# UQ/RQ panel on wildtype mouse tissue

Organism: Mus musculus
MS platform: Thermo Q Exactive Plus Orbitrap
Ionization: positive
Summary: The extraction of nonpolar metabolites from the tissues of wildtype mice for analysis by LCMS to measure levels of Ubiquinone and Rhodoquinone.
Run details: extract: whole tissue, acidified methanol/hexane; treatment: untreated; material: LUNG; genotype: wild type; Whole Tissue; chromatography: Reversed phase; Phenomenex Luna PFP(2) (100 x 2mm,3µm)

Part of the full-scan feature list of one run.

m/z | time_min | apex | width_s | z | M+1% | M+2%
626.401 | 4.30 | 1.7e5 | 113 | - | - | -
861.496 | 4.30 | 1.7e5 | 20 | - | - | -
748.566 | 4.30 | 1.6e5 | 8 | 2 | 83 | -
665.461 | 4.30 | 1.6e5 | 23 | - | - | -
908.676 | 4.30 | 1.5e5 | 151 | - | - | -
655.383 | 4.30 | 1.4e5 | 72 | - | - | -
757.453 | 4.30 | 1.4e5 | 74 | - | - | -
611.356 | 4.30 | 1.4e5 | 75 | 1 | 34 | -
639.340 | 4.30 | 1.3e5 | 74 | - | - | -
951.674 | 4.30 | 1.3e5 | 88 | 1 | 52 | -
967.647 | 4.30 | 1.2e5 | 18 | 1 | 55 | -
619.427 | 4.30 | 1.1e5 | 49 | - | - | -
683.382 | 4.30 | 1.1e5 | 10 | - | - | -
747.519 | 4.30 | 1.1e5 | 89 | - | - | -
699.402 | 4.30 | 1.1e5 | 73 | 1 | 37 | -
881.660 | 4.30 | 1.0e5 | 15 | 1 | 89 | -
649.427 | 4.30 | 1.0e5 | 25 | - | - | -
635.409 | 4.30 | 9.8e4 | 16 | 1 | 39 | -
693.455 | 4.30 | 9.4e4 | 65 | 1 | 27 | -
743.433 | 4.30 | 8.4e4 | 22 | - | - | -
799.580 | 4.30 | 8.3e4 | 16 | - | - | -
727.390 | 4.30 | 7.8e4 | 20 | - | - | -
796.542 | 4.30 | 7.8e4 | 14 | - | - | -
925.683 | 4.30 | 7.8e4 | 9 | 1 | 93 | -
813.631 | 4.30 | 7.5e4 | 7 | - | - | -
924.637 | 4.30 | 7.4e4 | 21 | - | - | -
841.664 | 4.30 | 7.2e4 | 15 | - | - | -
677.464 | 4.30 | 7.2e4 | 9 | - | - | -
840.689 | 4.30 | 7.1e4 | 24 | - | - | -
950.658 | 4.30 | 7.1e4 | 33 | - | - | -
837.565 | 4.30 | 6.9e4 | 11 | - | - | -
892.717 | 4.30 | 6.8e4 | 8 | - | - | -
993.671 | 4.30 | 6.8e4 | 56 | 1 | 70 | -
707.469 | 4.30 | 6.8e4 | 43 | - | - | -
753.502 | 4.30 | 6.7e4 | 6 | - | - | -
637.396 | 4.30 | 6.6e4 | 38 | - | - | -
737.475 | 4.30 | 6.6e4 | 22 | - | - | -
947.661 | 4.30 | 6.5e4 | 6 | - | - | -
932.686 | 4.30 | 6.3e4 | 7 | - | - | -
877.576 | 4.30 | 6.3e4 | 14 | - | - | -
953.712 | 4.30 | 6.3e4 | 9 | - | - | -
690.529 | 4.31 | 1.9e5 | 10 | 1 | 38 | -
628.605 | 4.31 | 1.2e5 | 24 | 1 | 38 | -
864.614 | 4.31 | 7.1e4 | 7 | - | - | -
719.554 | 4.32 | 1.8e5 | 9 | 2 | 79 | -
777.587 | 4.32 | 1.5e5 | 9 | - | - | -
949.667 | 4.32 | 7.9e4 | 13 | - | - | -
776.235 | 4.36 | 3.4e5 | 2 | 1 | 74 | 65
679.447 | 4.36 | 1.4e5 | 9 | - | - | -
807.114 | 4.36 | 9.5e4 | 7 | 1 | 32 | -
806.597 | 4.37 | 1.3e5 | 5 | - | - | -
778.091 | 4.37 | 1.2e5 | 7 | 1 | 28 | -
836.133 | 4.38 | 7.3e4 | 7 | 1 | 24 | -
864.630 | 4.39 | 8.4e4 | 8 | - | - | -
923.629 | 4.41 | 1.2e5 | 29 | - | - | -
905.656 | 4.41 | 1.1e5 | 13 | 1 | 56 | -
683.366 | 4.41 | 9.9e4 | 9 | - | - | -
801.612 | 4.41 | 8.5e4 | 140 | - | - | -
865.676 | 4.41 | 8.0e4 | 9 | - | - | -
752.516 | 4.42 | 1.4e5 | 9 | - | - | -
631.638 | 4.42 | 1.2e5 | 23 | - | - | -
610.601 | 4.42 | 1.2e5 | 22 | 1 | 44 | -
701.409 | 4.42 | 1.2e5 | 23 | - | - | -
892.708 | 4.42 | 7.7e4 | 10 | - | - | -
615.622 | 4.43 | 7.0e4 | 14 | - | - | -
683.382 | 4.48 | 8.6e4 | 17 | - | - | -
880.613 | 4.48 | 7.5e4 | 6 | - | - | -
850.254 | 4.49 | 2.7e5 | 3 | 1 | 76 | 71
665.453 | 4.49 | 9.4e4 | 8 | - | - | -
802.609 | 4.49 | 8.0e4 | 10 | - | - | -
909.694 | 4.50 | 3.2e5 | 240 | 1 | 60 | -
830.633 | 4.50 | 2.9e5 | 4 | 1 | 58 | -
883.681 | 4.50 | 2.2e5 | 239 | - | - | -
888.628 | 4.50 | 2.0e5 | 4 | - | - | -
913.724 | 4.50 | 1.9e5 | 134 | - | - | -
889.647 | 4.50 | 1.7e5 | 4 | - | - | -
920.733 | 4.50 | 1.5e5 | 8 | - | - | -
939.748 | 4.50 | 1.2e5 | 16 | 1 | 63 | -
857.664 | 4.50 | 1.1e5 | 33 | - | - | -
672.546 | 4.50 | 9.4e4 | 4 | - | - | -
887.710 | 4.50 | 8.6e4 | 50 | - | - | -
803.606 | 4.50 | 8.6e4 | 12 | - | - | -
861.636 | 4.50 | 8.4e4 | 11 | - | - | -
929.708 | 4.50 | 8.4e4 | 92 | - | - | -
793.543 | 4.50 | 7.8e4 | 19 | - | - | -
856.656 | 4.50 | 7.0e4 | 20 | - | - | -
926.702 | 4.50 | 6.9e4 | 39 | - | - | -
916.696 | 4.50 | 6.6e4 | 7 | - | - | -
932.678 | 4.50 | 6.4e4 | 26 | - | - | -
658.541 | 4.51 | 3.9e5 | 2 | - | - | -
911.712 | 4.51 | 3.2e5 | 281 | 1 | 63 | -
835.577 | 4.51 | 3.1e5 | 5 | 1 | 49 | 30
897.747 | 4.51 | 2.6e5 | 6 | - | - | -
617.515 | 4.51 | 2.5e5 | 3 | - | - | -
686.558 | 4.51 | 2.4e5 | 4 | 1 | 50 | -
896.737 | 4.51 | 2.4e5 | 7 | - | - | -
734.568 | 4.51 | 2.2e5 | 4 | - | - | -
744.562 | 4.51 | 1.9e5 | 4 | 1 | 54 | -
832.666 | 4.51 | 1.9e5 | 4 | - | - | -
760.584 | 4.51 | 1.9e5 | 5 | 1 | 60 | -
810.703 | 4.51 | 1.6e5 | 4 | - | - | -
615.585 | 4.51 | 1.6e5 | 6 | 1 | 45 | -
870.723 | 4.51 | 1.5e5 | 8 | - | - | -
768.538 | 4.51 | 1.5e5 | 2 | - | - | -
898.761 | 4.51 | 1.5e5 | 7 | - | - | -
601.525 | 4.51 | 1.5e5 | 4 | - | - | -
871.733 | 4.51 | 1.4e5 | 7 | - | - | -
874.800 | 4.51 | 1.3e5 | 3 | - | - | -
915.708 | 4.51 | 1.1e5 | 22 | - | - | -
677.489 | 4.51 | 1.1e5 | 4 | - | - | -
918.708 | 4.51 | 1.0e5 | 17 | - | - | -
812.493 | 4.51 | 1.0e5 | 4 | - | - | -
749.518 | 4.51 | 9.8e4 | 4 | - | - | -
755.579 | 4.51 | 9.2e4 | 4 | - | - | -
788.610 | 4.51 | 8.9e4 | 7 | - | - | -
684.553 | 4.51 | 8.8e4 | 3 | - | - | -
634.544 | 4.51 | 8.6e4 | 2 | 1 | 52 | -
924.792 | 4.51 | 8.4e4 | 2 | - | - | -
899.748 | 4.51 | 7.9e4 | 4 | - | - | -
757.594 | 4.51 | 7.7e4 | 6 | - | - | -
811.685 | 4.51 | 7.6e4 | 4 | - | - | -
842.676 | 4.51 | 7.3e4 | 6 | - | - | -
667.533 | 4.51 | 7.2e4 | 3 | - | - | -
792.696 | 4.51 | 7.2e4 | 6 | - | - | -
808.573 | 4.51 | 7.1e4 | 3 | - | - | -
821.572 | 4.51 | 7.0e4 | 6 | - | - | -
839.664 | 4.51 | 6.9e4 | 10 | - | - | -
900.793 | 4.51 | 6.8e4 | 3 | - | - | -
879.745 | 4.51 | 6.7e4 | 4 | - | - | -
673.472 | 4.51 | 6.5e4 | 6 | - | - | -
685.561 | 4.51 | 6.4e4 | 5 | - | - | -
829.620 | 4.51 | 6.4e4 | 23 | - | - | -
778.571 | 4.52 | 3.6e5 | 4 | 1 | 50 | 31
806.557 | 4.52 | 3.3e5 | 5 | - | - | -
752.557 | 4.52 | 3.3e5 | 2 | 1 | 52 | -
691.515 | 4.52 | 2.7e5 | 5 | 1 | 43 | -
937.732 | 4.52 | 2.5e5 | 22 | 1 | 53 | -
758.580 | 4.52 | 1.9e5 | 5 | - | - | -
705.528 | 4.52 | 1.9e5 | 4 | 1 | 62 | -
728.563 | 4.52 | 1.5e5 | 4 | - | - | -
702.549 | 4.52 | 1.5e5 | 4 | - | - | -
782.566 | 4.52 | 1.4e5 | 3 | 1 | 67 | -
923.756 | 4.52 | 1.3e5 | 6 | - | - | -
777.559 | 4.52 | 1.0e5 | 7 | - | - | -
841.690 | 4.52 | 9.5e4 | 31 | 1 | 84 | -
643.533 | 4.52 | 8.9e4 | 4 | - | - | -
872.777 | 4.52 | 8.7e4 | 4 | - | - | -
771.587 | 4.52 | 7.9e4 | 2 | - | - | -
794.550 | 4.52 | 6.4e4 | 4 | - | - | -
700.576 | 4.53 | 2.0e5 | 5 | 1 | 60 | -
941.712 | 4.53 | 1.7e5 | 3 | 1 | 62 | 59
962.780 | 4.53 | 1.5e5 | 2 | - | - | -
719.547 | 4.53 | 1.0e5 | 4 | 1 | 46 | -
931.680 | 4.53 | 1.0e5 | 87 | - | - | -
925.697 | 4.53 | 9.2e4 | 12 | - | - | -
607.394 | 4.53 | 8.5e4 | 4 | 1 | 56 | -
957.695 | 4.53 | 7.2e4 | 2 | - | - | -
813.649 | 4.53 | 6.9e4 | 8 | - | - | -
964.783 | 4.53 | 6.8e4 | 4 | - | - | -
885.698 | 4.54 | 2.1e5 | 138 | 1 | 57 | -
714.587 | 4.54 | 1.2e5 | 4 | - | - | -
858.669 | 4.54 | 1.2e5 | 42 | - | - | -
914.737 | 4.54 | 1.0e5 | 49 | - | - | -
772.604 | 4.54 | 8.6e4 | 5 | - | - | -
773.570 | 4.54 | 7.8e4 | 4 | - | - | -
945.730 | 4.54 | 7.4e4 | 17 | - | - | -
715.600 | 4.54 | 7.0e4 | 5 | - | - | -
953.719 | 4.54 | 7.0e4 | 94 | - | - | -
859.706 | 4.54 | 6.5e4 | 6 | 1 | 46 | -
847.618 | 4.54 | 6.5e4 | 18 | - | - | -
610.628 | 4.55 | 2.2e5 | 2 | 1 | 46 | -
624.604 | 4.55 | 1.0e5 | 7 | 1 | 50 | -
939.809 | 4.56 | 1.4e5 | 2 | - | - | -
961.813 | 4.58 | 1.1e5 | 3 | 1 | 55 | -
866.714 | 4.58 | 8.5e4 | 57 | - | - | -
649.440 | 4.58 | 7.2e4 | 6 | - | - | -
906.643 | 4.58 | 6.6e4 | 15 | - | - | -
902.693 | 4.58 | 6.4e4 | 4 | - | - | -
647.468 | 4.59 | 1.4e5 | 11 | 1 | 45 | -
916.736 | 4.62 | 7.3e4 | 6 | - | - | -
632.639 | 4.63 | 2.1e5 | 38 | - | - | -
933.693 | 4.63 | 1.6e5 | 183 | - | - | -
967.644 | 4.63 | 1.1e5 | 53 | - | - | -
649.429 | 4.63 | 9.2e4 | 18 | - | - | -
683.364 | 4.63 | 9.1e4 | 6 | - | - | -
898.752 | 4.63 | 9.1e4 | 9 | - | - | -
635.413 | 4.63 | 8.4e4 | 39 | 1 | 33 | -
792.543 | 4.63 | 8.1e4 | 6 | - | - | -
611.600 | 4.63 | 6.8e4 | 9 | - | - | -
743.432 | 4.63 | 6.7e4 | 26 | - | - | -
924.271 | 4.65 | 1.4e5 | 3 | 1 | 70 | 77
865.674 | 4.65 | 6.8e4 | 5 | - | - | -
623.387 | 4.66 | 5.5e5 | 3 | 1 | 42 | -
625.397 | 4.66 | 4.9e5 | 93 | - | - | -
907.672 | 4.66 | 2.4e5 | 148 | - | - | -
863.618 | 4.66 | 1.4e5 | 71 | - | - | -
696.475 | 4.66 | 1.2e5 | 2 | 1 | 51 | -
679.447 | 4.66 | 1.1e5 | 14 | - | - | -
605.406 | 4.66 | 9.2e4 | 122 | 1 | 30 | -
714.444 | 4.66 | 8.7e4 | 101 | - | - | -
